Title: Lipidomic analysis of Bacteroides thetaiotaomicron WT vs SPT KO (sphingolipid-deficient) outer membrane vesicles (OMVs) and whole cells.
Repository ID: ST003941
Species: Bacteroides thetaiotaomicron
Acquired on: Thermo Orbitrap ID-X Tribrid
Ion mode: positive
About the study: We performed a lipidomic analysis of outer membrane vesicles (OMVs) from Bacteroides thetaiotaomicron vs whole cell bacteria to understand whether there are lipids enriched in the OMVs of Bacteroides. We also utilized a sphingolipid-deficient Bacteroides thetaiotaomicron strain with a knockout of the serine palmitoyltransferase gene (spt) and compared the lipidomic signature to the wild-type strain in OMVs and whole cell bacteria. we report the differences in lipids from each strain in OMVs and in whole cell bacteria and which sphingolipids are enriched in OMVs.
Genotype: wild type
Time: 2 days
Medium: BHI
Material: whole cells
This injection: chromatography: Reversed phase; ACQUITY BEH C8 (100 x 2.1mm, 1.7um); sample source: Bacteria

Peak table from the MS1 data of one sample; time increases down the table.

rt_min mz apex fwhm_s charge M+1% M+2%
14.26 478.826 6.1e4 6 - - -
14.26 567.814 5.8e4 6 - - -
14.26 1229.926 5.8e4 13 - - -
14.26 645.793 5.4e4 4 - - -
14.26 580.814 5.3e4 6 - - -
14.26 324.952 5.1e4 10 - - -
14.27 256.965 1.7e5 10 - - -
14.27 578.792 1.5e5 8 - - -
14.27 454.910 7.6e4 10 - - -
14.27 878.723 5.3e4 6 - - -
14.27 404.933 5.2e4 7 - - -
14.28 762.781 8.1e4 7 - - -
14.28 260.959 3.5e5 11 - - -
14.28 318.876 3.3e5 13 - - -
14.28 516.822 1.2e5 9 - - -
14.28 570.852 9.6e4 9 - - -
14.28 1259.992 6.6e4 25 - - -
14.28 273.955 5.4e4 8 - - -
14.28 790.753 5.1e4 8 - - -
14.29 592.808 2.0e5 8 1 13 15
14.29 516.880 1.7e5 9 - - -
14.29 632.823 1.5e5 8 1 18 -
14.29 310.936 1.4e5 15 - - -
14.29 229.937 7.2e4 10 - - -
14.29 816.752 5.7e4 6 - - -
14.29 202.934 5.4e4 12 - - -
14.29 852.723 5.2e4 7 - - -
14.30 722.766 8.8e4 7 - - -
14.30 696.766 6.0e4 8 - - -
14.30 552.793 6.3e4 8 - - -
14.30 736.781 6.0e4 8 - - -
14.31 606.823 1.5e5 9 - - -
14.31 422.835 1.2e5 12 - - -
14.31 646.838 7.1e4 8 - - -
14.32 476.865 2.6e5 12 - - -
14.32 544.853 7.7e4 13 - - -
14.32 490.881 1.0e5 12 - - -
14.32 566.809 8.7e4 8 - - -
14.32 350.902 7.3e4 14 - - -
14.32 490.822 5.6e4 12 - - -
14.32 336.886 5.2e4 14 - - -
14.33 674.811 5.9e4 6 - - -
14.34 292.877 5.7e4 11 - - -
14.34 346.908 2.4e5 14 - - -
14.34 436.851 1.6e5 12 - - -
14.34 620.839 7.2e4 10 - - -
14.34 504.838 6.7e4 13 - - -
14.34 580.824 6.0e4 9 1 61 -
14.36 540.809 5.3e4 10 - - -
14.38 400.879 1.8e5 18 1 10 -
14.38 450.866 1.0e5 10 - - -
14.38 634.796 6.3e4 10 - - -
14.40 468.867 6.9e4 17 - - -
14.41 518.854 5.3e4 11 - - -
14.44 414.895 1.1e5 18 - - -
14.44 338.909 6.2e4 17 - - -
14.48 482.883 5.2e4 17 - - -
14.57 278.233 7.8e4 31 - - -
14.60 246.206 6.7e4 37 1 13 -
